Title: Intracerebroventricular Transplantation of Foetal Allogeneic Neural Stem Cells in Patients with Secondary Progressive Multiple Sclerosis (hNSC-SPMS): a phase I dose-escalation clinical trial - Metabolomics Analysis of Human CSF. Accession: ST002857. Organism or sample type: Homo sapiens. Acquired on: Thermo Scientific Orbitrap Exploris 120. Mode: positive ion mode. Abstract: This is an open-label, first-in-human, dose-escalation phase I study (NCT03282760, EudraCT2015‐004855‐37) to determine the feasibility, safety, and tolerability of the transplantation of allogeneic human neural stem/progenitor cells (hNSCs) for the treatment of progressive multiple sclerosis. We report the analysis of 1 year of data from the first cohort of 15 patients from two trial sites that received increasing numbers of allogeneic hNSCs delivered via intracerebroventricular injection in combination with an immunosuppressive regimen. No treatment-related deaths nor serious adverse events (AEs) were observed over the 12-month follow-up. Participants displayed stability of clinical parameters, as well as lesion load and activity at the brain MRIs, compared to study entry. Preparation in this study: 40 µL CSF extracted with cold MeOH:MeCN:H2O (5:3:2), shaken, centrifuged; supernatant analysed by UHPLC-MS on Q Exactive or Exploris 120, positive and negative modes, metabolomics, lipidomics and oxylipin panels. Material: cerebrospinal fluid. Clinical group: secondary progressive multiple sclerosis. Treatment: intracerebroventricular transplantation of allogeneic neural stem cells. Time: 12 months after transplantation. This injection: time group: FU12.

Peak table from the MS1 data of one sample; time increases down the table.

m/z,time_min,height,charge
381.2613,2.38,1.2e5,-
145.9792,2.38,9.8e4,-
447.0994,2.38,9.4e4,-
335.2193,2.38,7.3e4,-
556.1726,2.38,6.5e4,-
540.8898,2.38,6.2e4,-
147.9774,2.38,5.5e4,-
593.1580,2.38,5.4e4,-
357.3000,2.39,3.0e5,1
204.1383,2.39,2.9e5,-
257.2112,2.39,6.0e4,-
200.2009,2.39,4.4e4,-
339.2894,2.39,7.3e4,-
632.1538,2.39,6.1e4,-
465.2801,2.40,1.3e5,-
459.3560,2.40,1.1e5,-
242.5325,2.40,6.4e4,-
362.9264,2.40,6.6e5,1
113.0711,2.40,5.9e5,-
406.1386,2.40,4.7e5,1
149.0449,2.40,4.6e5,-
365.1360,2.40,4.2e5,1
443.0312,2.40,4.0e5,1
135.0029,2.40,3.9e5,-
294.9390,2.40,3.0e5,-
834.5992,2.40,2.9e5,1
270.9777,2.40,2.8e5,-
415.0872,2.40,2.8e5,-
87.0918,2.40,2.2e5,-
433.0756,2.40,2.2e5,-
741.1957,2.40,2.2e5,-
216.9227,2.40,1.8e5,-
427.0678,2.40,1.4e5,-
465.0133,2.40,1.3e5,-
168.0550,2.40,1.1e5,-
818.6045,2.40,9.4e4,-
393.1054,2.40,8.2e4,-
634.8764,2.40,7.8e4,-
396.0706,2.40,6.6e4,-
469.0522,2.40,6.6e4,-
768.5888,2.40,6.5e4,-
792.5885,2.40,6.3e4,-
766.5726,2.40,6.0e4,-
944.5579,2.40,6.0e4,1
319.2244,2.40,5.4e4,-
322.2716,2.40,5.4e4,-
427.2207,2.40,5.1e4,-
770.8512,2.40,5.1e4,-
136.0482,2.40,4.6e4,-
431.9175,2.40,4.2e4,-
298.0819,2.41,6.4e5,1
190.0714,2.41,3.6e5,-
375.0951,2.41,7.5e4,-
150.1277,2.41,5.7e4,-
355.2844,2.41,6.2e5,1
390.3216,2.41,2.4e5,-
463.2643,2.41,1.8e5,-
313.2349,2.41,7.1e4,-
639.3829,2.41,4.6e4,-
383.2042,2.42,4.8e5,-
83.0604,2.42,7.5e5,-
239.0950,2.42,4.2e5,-
555.0797,2.42,1.2e5,-
239.6644,2.43,4.2e5,2
732.1486,2.43,4.0e5,-
261.1309,2.43,1.2e5,-
715.1607,2.43,1.2e5,-
621.4186,2.43,8.5e4,-
80.0370,2.43,2.1e5,-
673.1717,2.43,1.4e5,-
110.5217,2.43,9.4e4,-
639.1063,2.43,5.0e5,1
539.1290,2.43,3.8e5,-
432.0856,2.43,1.3e5,-
727.2116,2.43,1.1e5,-
845.1141,2.43,1.1e5,-
846.1407,2.43,1.0e5,-
250.0557,2.43,8.8e4,-
322.0779,2.44,2.9e5,-
447.0999,2.44,2.3e5,1
370.0566,2.44,1.6e5,-
533.3663,2.44,1.5e5,-
765.1290,2.44,9.5e4,-
188.0923,2.44,8.7e4,-
224.0633,2.44,7.2e5,-
281.0512,2.44,2.6e5,-
691.1392,2.44,2.5e5,-
308.0258,2.44,2.4e5,-
249.0585,2.44,1.0e5,-
723.1435,2.45,7.9e5,1
728.2294,2.45,7.6e5,1
299.0618,2.45,6.2e5,-
692.1462,2.45,4.5e5,1
843.1440,2.45,4.0e5,1
716.2291,2.45,2.6e5,-
739.1067,2.45,2.3e5,-
279.1592,2.45,2.2e5,-
718.2286,2.45,1.6e5,-
371.0563,2.45,1.3e5,-
677.1240,2.45,1.1e5,-
